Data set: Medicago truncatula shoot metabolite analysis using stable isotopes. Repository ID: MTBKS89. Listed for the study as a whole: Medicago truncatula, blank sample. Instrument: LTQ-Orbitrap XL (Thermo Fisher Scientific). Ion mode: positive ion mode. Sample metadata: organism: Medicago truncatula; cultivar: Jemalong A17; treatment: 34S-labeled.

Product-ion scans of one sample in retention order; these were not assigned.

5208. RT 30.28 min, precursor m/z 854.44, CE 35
589.23 100
571.26 20
275.23 12
501.41 8
439.54 6
319.11 5
461.24 4
395.28 4
515.20 3
289.27 3
810.36 3
768.29 3

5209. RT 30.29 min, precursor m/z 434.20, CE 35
399.06 100
381.05 24
416.67 9
230.97 9
169.19 7
249.16 7
277.14 6
151.23 6
363.06 5
353.22 4
295.15 3
335.09 3

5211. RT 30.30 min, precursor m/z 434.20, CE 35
399.08 100
381.10 32
231.11 10
248.97 9
169.09 9
277.12 8
417.05 7
151.10 6
416.25 5
363.15 5
295.18 3
415.27 3

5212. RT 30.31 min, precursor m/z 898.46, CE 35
633.25 100
615.18 39
545.29 17
559.14 12
275.26 10
505.25 6
483.35 5
319.11 5
531.25 5
323.10 5
395.29 4
854.47 4
439.31 3
812.46 3

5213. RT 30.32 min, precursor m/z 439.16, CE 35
395.24 100
271.07 89
227.19 29
289.08 13
191.18 10
353.29 8
421.36 5
314.69 5
393.36 4
167.02 4

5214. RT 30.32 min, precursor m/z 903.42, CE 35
859.53 100
817.51 5
655.49 4

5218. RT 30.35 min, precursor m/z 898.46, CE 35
633.20 100
615.26 23
545.26 12
275.34 11
559.23 4
483.24 4
505.25 4
319.18 4
323.27 3
812.35 3
439.34 3

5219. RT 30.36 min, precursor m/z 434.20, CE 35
399.11 100
381.13 28
231.04 10
277.24 9
248.95 9
371.11 8
353.21 7
416.33 7
417.09 7
169.17 7
151.12 7
362.99 4
295.22 4
259.28 3

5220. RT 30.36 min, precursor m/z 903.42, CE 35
859.51 100
817.49 5

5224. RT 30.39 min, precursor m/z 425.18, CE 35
381.23 100
289.15 33
245.23 16
287.11 7
339.24 5
363.21 4
243.12 3

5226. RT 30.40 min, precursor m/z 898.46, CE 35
633.27 100
615.16 25
545.26 12
275.38 9
319.17 8
812.35 4
559.26 4
854.22 4
880.37 3
505.12 3
557.41 3

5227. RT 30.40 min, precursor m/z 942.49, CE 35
677.20 100
659.18 22
589.27 12
603.29 8
549.29 6
557.40 5
275.23 5
439.27 4
856.37 4
395.37 4
367.11 4
319.20 3
321.26 3
898.47 3
362.95 3
425.25 3

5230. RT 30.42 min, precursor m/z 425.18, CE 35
381.24 100
289.10 33
245.17 15
287.14 8
339.25 6
243.12 4
363.36 3

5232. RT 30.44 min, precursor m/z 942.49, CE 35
677.40 100
659.29 30
589.17 16
319.06 9
601.35 9
275.27 8
676.78 8
425.27 7
898.59 6
323.21 5
603.20 5
549.23 5
785.40 4
856.58 4
289.25 4
924.40 4
279.16 4
337.17 3

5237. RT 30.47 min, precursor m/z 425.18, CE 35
381.24 100
289.23 29
245.24 15
287.18 9
339.30 5
407.34 4
243.20 4
363.30 4

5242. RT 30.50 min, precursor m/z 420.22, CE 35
284.08 100
137.10 94
249.13 79
357.10 36
231.06 24
402.14 20
248.46 16
154.24 12
339.32 10
411.16 9
367.31 8
385.09 7
403.11 6
153.51 6
378.56 5
376.23 5
145.15 4
375.37 3
245.15 3
338.53 3
349.21 3
127.10 3

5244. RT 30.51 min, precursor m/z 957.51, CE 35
912.68 100
407.50 44
595.60 43
871.37 36
934.79 35
795.35 28
657.18 25
720.58 24
913.67 23
547.54 23
731.62 21
910.83 20
827.43 19
795.98 18
619.34 17
793.36 17
447.08 16
601.41 16
853.72 16
811.41 15
585.25 15
940.71 15

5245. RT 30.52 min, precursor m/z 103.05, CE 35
60.01 100
81.81 90
90.70 54
85.99 12

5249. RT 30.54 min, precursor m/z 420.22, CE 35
284.16 100
249.04 100
137.13 93
357.24 90
402.37 30
230.92 29
410.85 14
153.96 14
126.94 13
266.16 11
339.19 11
145.05 9
375.30 9
248.26 8
384.78 8
378.39 8
411.84 7
171.11 7
403.46 6
349.21 6
361.45 5
389.04 5

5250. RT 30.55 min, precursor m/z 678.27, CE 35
555.22 100
646.26 67
645.64 17
659.61 5
660.39 4
505.16 3

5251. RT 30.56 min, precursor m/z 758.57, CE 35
714.44 100
740.20 8
715.38 8
741.66 7
695.98 5
330.82 4
717.02 4
614.09 4
510.73 4
668.14 3
617.51 3
587.81 3
676.88 3

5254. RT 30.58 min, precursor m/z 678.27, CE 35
555.21 100
646.03 76
614.15 5
660.38 3
659.56 3

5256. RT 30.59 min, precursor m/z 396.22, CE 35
248.93 100
378.73 40
231.10 17
377.34 15
145.02 6
127.01 4

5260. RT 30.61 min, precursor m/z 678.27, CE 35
555.26 100
646.09 78
659.57 7

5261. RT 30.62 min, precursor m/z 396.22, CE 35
248.95 100
378.84 56
377.32 14
231.12 14
145.07 6
337.38 3
127.08 3

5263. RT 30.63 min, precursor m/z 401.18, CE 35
357.37 100
297.21 33
271.09 23
227.21 12
315.33 12
382.54 12
383.38 10
355.18 9
337.36 5
365.35 5
339.35 5
229.12 5
391.75 4
392.46 4
295.23 4
313.23 4
330.42 3
373.43 3

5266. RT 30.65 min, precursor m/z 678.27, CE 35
555.24 100
646.16 91
645.47 6
660.45 5
614.27 5
449.06 4
659.40 4

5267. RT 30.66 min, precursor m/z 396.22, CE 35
249.05 100
378.69 52
377.33 18
231.14 15
145.08 5
127.06 5
337.45 4
386.98 3

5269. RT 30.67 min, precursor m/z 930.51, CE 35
646.21 100
649.09 76
664.36 60
457.30 57
503.34 37
780.45 31
631.40 30
567.02 29
602.87 23
411.17 22
377.30 21
502.72 20
912.09 19
663.31 19
594.81 18
744.81 18
647.21 16
781.05 14
612.74 14
279.11 13
611.29 13
485.03 12

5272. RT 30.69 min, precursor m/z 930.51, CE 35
457.18 100
649.18 94
646.39 80
664.56 50
502.96 43
567.11 42
912.21 24
663.55 21
603.09 20
645.37 17
411.23 17
780.78 16
913.12 15
756.81 14
897.25 14
647.30 13
278.99 13
599.16 12
537.19 11
612.74 9
862.52 9
397.27 9

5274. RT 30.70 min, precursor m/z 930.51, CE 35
913.40 100
458.19 83
457.22 77
899.09 47
650.31 42
504.11 41
603.06 41
648.77 39
660.86 35
631.52 35
632.35 29
375.06 27
855.51 26
541.05 24
899.72 23
440.43 23
745.88 22
665.38 21
663.58 21
762.20 19
604.09 19
869.22 19

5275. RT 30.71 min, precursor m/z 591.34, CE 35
572.99 100
547.22 19
537.18 18
510.29 14
555.16 14
394.22 13
343.45 11
545.14 11
449.10 10
373.39 9
428.34 8
558.76 7
325.28 6
431.52 6
421.21 6
338.40 6
461.39 5
403.36 5
563.37 4
429.49 4
337.03 4
559.52 4

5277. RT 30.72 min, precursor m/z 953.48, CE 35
755.14 100
597.12 52
773.03 22
453.45 15
615.09 15
579.19 14
611.26 10
435.40 10
790.90 4
567.29 4
772.26 4
452.79 3
471.13 3

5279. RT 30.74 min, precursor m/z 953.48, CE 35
756.31 100
755.25 55
598.42 50
454.31 29
597.20 29
453.33 26
597.80 26
580.23 25
435.23 21
773.89 18
579.05 16
424.90 12
936.29 11
612.35 11
567.36 10
791.73 10
922.25 9
389.32 8
615.32 7
616.29 7
722.56 6
436.64 6

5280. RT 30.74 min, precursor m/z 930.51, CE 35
646.39 100
457.28 88
647.37 67
912.03 41
649.22 30
503.17 29
645.31 25
411.35 23
617.29 20
763.19 20
566.97 19
866.67 19
793.71 19
439.35 18
612.47 18
634.97 16
319.05 16
278.86 15
549.37 15
878.15 15
727.26 14
665.50 13

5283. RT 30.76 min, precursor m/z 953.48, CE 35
755.18 100
597.17 56
453.37 22
772.94 20
579.37 14
615.34 12
435.38 11
611.18 9
567.34 4
614.67 4
791.05 3
407.37 3

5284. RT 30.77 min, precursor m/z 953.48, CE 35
756.25 100
755.27 57
598.07 44
597.24 40
453.26 27
454.40 21
616.17 20
611.39 15
435.42 9
579.30 9
773.49 8
436.52 7
936.55 6
615.09 6
580.61 5
652.32 5
598.69 5
395.58 4
579.99 4
548.29 4
612.40 4
869.04 4

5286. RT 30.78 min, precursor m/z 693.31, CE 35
661.22 100
570.26 51
675.38 8
569.63 6

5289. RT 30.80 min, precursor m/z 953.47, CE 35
755.16 100
597.09 63
453.30 24
579.17 16
615.20 16
773.01 15
435.39 14
611.27 11
567.22 5
790.74 4
754.43 3
772.39 3
471.37 3
756.27 3

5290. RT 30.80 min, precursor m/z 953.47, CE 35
756.24 100
755.45 94
597.09 76
598.21 53
453.28 30
454.41 30
436.42 21
611.72 19
580.20 15
435.43 15
616.48 13
615.81 12
773.83 11
612.65 10
579.32 10
774.43 8
773.10 7
792.29 7
910.38 7
390.41 7
936.56 7
754.67 7

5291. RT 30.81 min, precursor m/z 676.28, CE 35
500.00 100
658.33 44
553.28 40
657.32 36
216.16 23
552.29 16
482.34 15
251.47 14
234.29 13
643.19 12
630.78 12
354.52 11
483.23 11
464.28 11
513.76 11
554.24 10
608.42 10
252.21 9
537.14 8
281.87 8
661.98 7
631.98 6

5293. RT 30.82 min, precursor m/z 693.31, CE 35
661.32 100
570.07 65
675.40 13
660.66 6
629.35 6
674.56 5
595.45 4
517.31 3
643.50 3

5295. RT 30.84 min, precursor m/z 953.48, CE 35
755.21 100
597.04 59
453.26 28
579.11 17
615.10 15
435.41 15
611.24 11
772.59 10
773.28 7
471.32 4
567.24 4
407.43 3

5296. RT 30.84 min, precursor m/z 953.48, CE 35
756.17 100
597.75 57
755.15 40
453.47 26
598.43 18
580.15 15
436.33 14
454.36 13
616.14 12
615.02 12
774.38 10
435.43 9
612.23 8
407.27 7
791.95 7
868.53 6
568.35 5
578.94 5
472.35 5
702.25 5
773.71 5
800.47 5

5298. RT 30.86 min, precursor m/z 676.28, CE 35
500.20 100
658.41 71
644.12 44
553.29 34
554.25 34
234.12 33
251.96 31
216.21 26
647.71 23
631.55 22
657.26 20
640.25 18
482.15 17
552.22 16
282.03 16
199.08 13
427.25 12
542.63 11
630.48 11
474.50 10
522.52 10
530.20 10

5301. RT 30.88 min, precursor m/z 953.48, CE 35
755.19 100
597.11 57
453.31 24
772.98 18
435.35 17
579.21 16
615.11 15
611.25 9
567.15 5
756.20 4

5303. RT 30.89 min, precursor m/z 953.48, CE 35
756.25 100
598.17 63
597.08 46
616.06 37
755.27 25
580.21 19
453.46 16
579.32 15
436.38 15
774.27 14
942.44 14
454.30 13
612.43 12
723.84 8
935.85 7
937.59 7
853.93 6
435.32 6
756.97 6
549.00 6
396.28 5
408.27 5

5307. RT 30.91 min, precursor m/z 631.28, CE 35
599.26 100
600.25 32

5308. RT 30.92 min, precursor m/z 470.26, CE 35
362.93 100
327.12 36
230.98 31
249.05 31
304.01 24
345.09 21
362.25 19
303.16 16
248.31 9
309.17 7
452.33 6
283.26 5
321.03 4
382.14 3

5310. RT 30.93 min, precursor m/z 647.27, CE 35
615.19 100
629.29 8
303.17 7
571.31 6
285.12 4

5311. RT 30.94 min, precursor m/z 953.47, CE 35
755.00 100
597.16 44
935.51 25
611.35 18
773.05 18
579.32 18
435.41 17
453.54 14
660.93 14
865.30 13
921.11 12
423.14 10
615.20 8
755.61 7
897.72 7
567.33 7
547.79 7
471.29 7
477.84 7
823.62 6
909.84 6
630.27 5

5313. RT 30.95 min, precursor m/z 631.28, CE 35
599.21 100
600.21 31

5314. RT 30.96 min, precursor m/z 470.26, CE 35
362.99 100
327.11 38
303.90 32
248.96 31
362.23 23
345.06 22
231.15 19
303.14 14
309.18 10
247.82 5
230.55 4
283.23 4
452.40 4
382.02 4
321.07 3

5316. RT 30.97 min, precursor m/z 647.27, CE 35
615.23 100
303.19 8
629.25 7
571.23 6
285.20 4

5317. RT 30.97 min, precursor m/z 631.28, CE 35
600.26 100
599.46 23

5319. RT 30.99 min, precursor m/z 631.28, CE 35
599.28 100
600.26 26

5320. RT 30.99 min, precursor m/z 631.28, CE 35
600.29 100
599.50 31

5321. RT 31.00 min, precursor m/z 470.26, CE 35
362.81 100
248.92 35
327.22 29
303.95 28
231.03 26
345.02 24
303.16 15
362.17 12
309.28 7
283.10 5
247.82 5
396.83 5
452.36 4
282.11 3
181.11 3

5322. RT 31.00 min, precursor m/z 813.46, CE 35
615.32 100
457.30 77
439.36 61
597.33 38
421.47 28
633.23 27
579.43 13
651.22 9
614.65 7
769.08 7
381.44 6
399.39 6
475.11 5
795.24 5
561.49 4
311.40 4
727.47 4
712.46 3
365.36 3

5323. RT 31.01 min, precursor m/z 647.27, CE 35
615.25 100
303.20 8
629.22 7
571.26 6
285.19 5
